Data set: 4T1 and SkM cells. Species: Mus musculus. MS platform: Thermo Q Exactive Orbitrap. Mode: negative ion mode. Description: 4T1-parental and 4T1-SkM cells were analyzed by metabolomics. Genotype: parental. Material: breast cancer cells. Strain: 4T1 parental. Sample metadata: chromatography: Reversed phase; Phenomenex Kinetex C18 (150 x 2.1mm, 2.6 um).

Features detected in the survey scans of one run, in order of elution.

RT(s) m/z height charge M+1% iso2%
140 529.466 4.1e4 - - -
140 299.259 1.9e4 1 16 -
140 345.282 2.0e3 - - -
141 297.244 4.3e4 - - -
141 118.931 2.2e4 - - -
141 160.911 3.0e3 - - -
141 671.351 2.7e3 - - -
141 166.993 2.3e3 - - -
141 108.995 6.9e4 - - -
141 125.899 7.9e3 - - -
141 527.201 3.6e3 - - -
141 79.956 3.1e3 - - -
141 116.070 2.7e3 - - -
142 90.008 2.6e4 - - -
142 225.186 1.9e4 - - -
142 269.212 1.1e4 - - -
143 92.024 3.2e4 - - -
143 341.270 3.9e3 - - -
143 425.268 3.9e3 - - -
143 555.482 2.2e3 - - -
143 392.308 4.7e4 - - -
143 404.329 1.3e4 - - -
143 545.264 9.0e3 - - -
143 362.281 4.9e3 - - -
143 395.293 3.1e3 - - -
143 201.906 2.9e3 - - -
143 447.334 2.8e3 - - -
143 217.854 2.8e3 - - -
143 680.550 2.6e3 - - -
143 389.097 2.6e3 - - -
143 523.218 2.5e3 - - -
143 198.931 2.4e3 - - -
144 407.266 6.9e4 1 28 -
144 387.294 3.6e4 - - -
144 378.293 3.5e4 - - -
144 470.261 3.3e4 - - -
144 239.060 3.3e4 - - -
144 533.352 2.8e4 - - -
144 405.304 2.4e4 - - -
144 525.201 2.2e4 1 35 -
144 451.292 2.0e4 1 32 -
144 597.369 1.8e4 - - -
144 465.307 1.8e4 - - -
144 579.358 1.8e4 - - -
144 449.295 1.8e4 - - -
144 301.217 1.5e4 - - -
144 779.518 1.3e4 1 56 -
144 701.540 1.1e4 1 46 -
144 589.337 9.7e3 - - -
144 611.329 8.5e3 - - -
144 125.899 8.2e3 - - -
144 132.899 7.7e3 - - -
144 429.213 7.2e3 - - -
144 641.573 5.8e3 - - -
144 614.358 5.4e3 - - -
144 765.555 5.3e3 - - -
144 383.258 5.0e3 - - -
144 545.210 4.7e3 - - -
144 535.351 4.0e3 - - -
144 230.986 4.0e3 - - -
144 677.449 3.9e3 - - -
144 381.241 3.8e3 - - -
144 148.906 2.8e3 - - -
144 614.563 2.7e3 - - -
144 755.528 2.3e3 - - -
144 159.941 2.2e3 - - -
144 126.904 4.1e4 - - -
144 485.069 3.6e4 - - -
144 131.035 3.3e4 - - -
144 373.278 3.0e4 1 27 -
144 118.931 2.7e4 - - -
144 527.254 1.0e4 - - -
144 271.228 9.6e3 - - -
144 170.046 7.8e3 - - -
144 156.031 6.9e3 - - -
144 122.023 5.5e3 - - -
144 214.189 5.1e3 - - -
144 132.019 5.0e3 - - -
144 144.041 3.6e3 - - -
144 581.357 3.4e3 - - -
144 301.238 3.0e3 - - -
144 168.031 2.9e3 - - -
145 423.275 6.0e4 1 29 -
145 437.291 4.4e4 - - -
145 173.117 2.8e3 - - -
145 171.040 2.8e3 - - -
145 161.913 2.6e3 - - -
146 373.261 8.9e3 - - -
146 99.924 7.9e3 - - -
146 100.932 3.5e3 - - -
146 87.044 3.0e3 - - -
146 138.030 2.8e3 - - -
146 185.082 2.4e3 - - -
146 213.186 4.9e4 - - -
146 543.482 5.5e3 - - -
146 79.956 3.5e3 - - -
146 248.973 2.5e3 - - -
147 671.268 5.9e4 1 36 32
147 698.286 1.4e4 - - -
147 753.227 1.2e4 - - -
